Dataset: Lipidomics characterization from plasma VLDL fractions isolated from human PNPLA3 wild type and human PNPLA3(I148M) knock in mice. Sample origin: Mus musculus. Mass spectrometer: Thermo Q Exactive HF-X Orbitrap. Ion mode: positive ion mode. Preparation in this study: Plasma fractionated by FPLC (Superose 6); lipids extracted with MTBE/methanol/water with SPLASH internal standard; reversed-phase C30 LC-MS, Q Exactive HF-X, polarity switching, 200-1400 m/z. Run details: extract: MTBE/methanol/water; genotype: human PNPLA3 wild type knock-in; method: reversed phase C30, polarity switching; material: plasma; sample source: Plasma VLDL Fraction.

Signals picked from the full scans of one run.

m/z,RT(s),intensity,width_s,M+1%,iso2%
364.3420,1372,4.1e5,35,-,-
842.8882,1372,4.1e5,68,-,-
317.1567,1372,3.6e5,4,-,-
211.1804,1372,3.6e5,9,-,-
894.8494,1373,1.2e6,7,56,-
260.1353,1373,3.3e5,31,-,-
593.5901,1374,5.0e5,4,-,-
971.0063,1375,2.9e5,11,-,-
954.0075,1376,2.9e5,5,-,-
1096.1097,1378,5.3e5,37,-,-
858.8834,1378,5.2e5,107,-,-
992.9025,1378,4.7e5,6,-,-
942.9744,1378,3.8e5,12,-,-
1024.0469,1378,2.9e5,9,-,-
790.7903,1378,2.8e5,6,-,-
740.7028,1378,2.3e5,10,-,-
1009.9207,1378,5.6e5,5,-,-
845.8496,1378,4.3e5,18,-,-
999.9801,1378,3.9e5,29,-,-
1128.1237,1378,3.7e5,11,-,-
551.2407,1378,3.5e5,7,-,-
1113.1083,1378,3.4e5,17,-,-
998.0346,1378,3.3e5,13,-,-
540.4478,1378,3.0e5,19,-,-
677.6624,1379,6.6e5,75,-,-
875.7540,1379,6.3e5,57,-,-
859.7617,1379,4.9e5,91,58,-
1084.0737,1379,4.5e5,207,86,-
266.1727,1379,3.8e5,18,-,-
1211.2190,1379,3.1e5,14,-,-
971.9484,1379,3.0e5,7,-,-
231.1351,1379,2.7e5,12,-,-
979.0131,1379,2.6e5,9,-,-
239.0800,1379,2.2e5,7,-,-
987.9122,1380,4.5e5,11,-,-
659.6021,1380,3.3e5,14,-,-
1125.1439,1380,2.8e5,5,-,-
815.8152,1380,2.6e5,6,-,-
878.8544,1381,3.1e5,8,-,-
1105.1935,1381,2.5e5,6,-,-
927.9233,1382,3.7e5,18,-,-
1297.0089,1382,3.2e5,23,-,-
901.9095,1382,3.2e5,9,-,-
307.2489,1382,2.9e5,7,-,-
740.5779,1382,2.8e5,12,-,-
966.8850,1384,7.0e5,7,-,-
283.2128,1384,3.1e5,6,-,-
887.9167,1384,2.5e5,10,-,-
223.1917,1385,3.5e5,60,-,-
727.7436,1385,3.3e5,26,-,-
1037.0928,1385,3.1e5,13,-,-
999.0377,1385,2.6e5,6,-,-
219.1449,1385,2.5e5,7,-,-
244.1404,1385,2.5e5,9,-,-
939.0116,1385,2.4e5,10,-,-
556.4424,1385,4.0e5,13,-,-
363.3103,1385,4.0e5,156,-,-
1210.2141,1385,3.6e5,5,-,-
265.1656,1385,3.1e5,18,-,-
293.2697,1385,2.6e5,4,-,-
908.9752,1386,9.1e5,199,69,-
886.9145,1386,4.8e5,73,-,-
1057.0459,1386,4.6e5,79,-,-
351.3298,1386,2.8e5,12,-,-
1152.1719,1386,2.6e5,12,-,-
269.1972,1386,2.5e5,18,-,-
248.1869,1386,2.4e5,13,-,-
1155.1555,1387,6.0e5,173,-,-
676.6609,1387,3.2e5,13,-,-
235.1551,1387,2.2e5,17,-,-
960.8953,1388,8.3e5,9,-,-
969.8894,1388,4.0e5,33,-,-
806.8151,1388,3.2e5,7,-,-
876.8012,1388,3.1e5,28,-,-
219.0858,1388,2.7e5,10,-,-
743.7384,1388,2.5e5,9,-,-
239.0802,1388,2.3e5,12,-,-
1012.0163,1389,6.5e5,127,-,-
1056.0426,1389,5.1e5,131,-,-
481.4438,1389,3.9e5,42,-,-
982.0362,1389,3.5e5,22,-,-
354.3365,1389,3.2e5,24,-,-
953.0011,1389,2.6e5,14,-,-
313.1619,1389,2.5e5,6,-,-
333.1881,1390,4.6e5,151,-,-
1038.0985,1390,3.1e5,6,-,-
775.7939,1390,3.0e5,10,-,-
870.9192,1390,2.6e5,8,-,-
714.6593,1391,2.9e5,9,-,-
327.0080,1391,2.9e5,32,-,-
204.1173,1391,2.7e5,30,-,-
202.1380,1391,2.6e5,21,-,-
722.7212,1392,4.5e5,81,54,-
1009.0609,1392,4.1e5,36,62,-
1140.1358,1392,3.3e5,8,-,-
241.1293,1392,2.9e5,20,-,-
939.0119,1392,2.8e5,5,-,-
210.1601,1392,2.7e5,8,-,-
1071.9393,1392,4.2e5,145,-,-
881.9464,1392,3.2e5,10,-,-
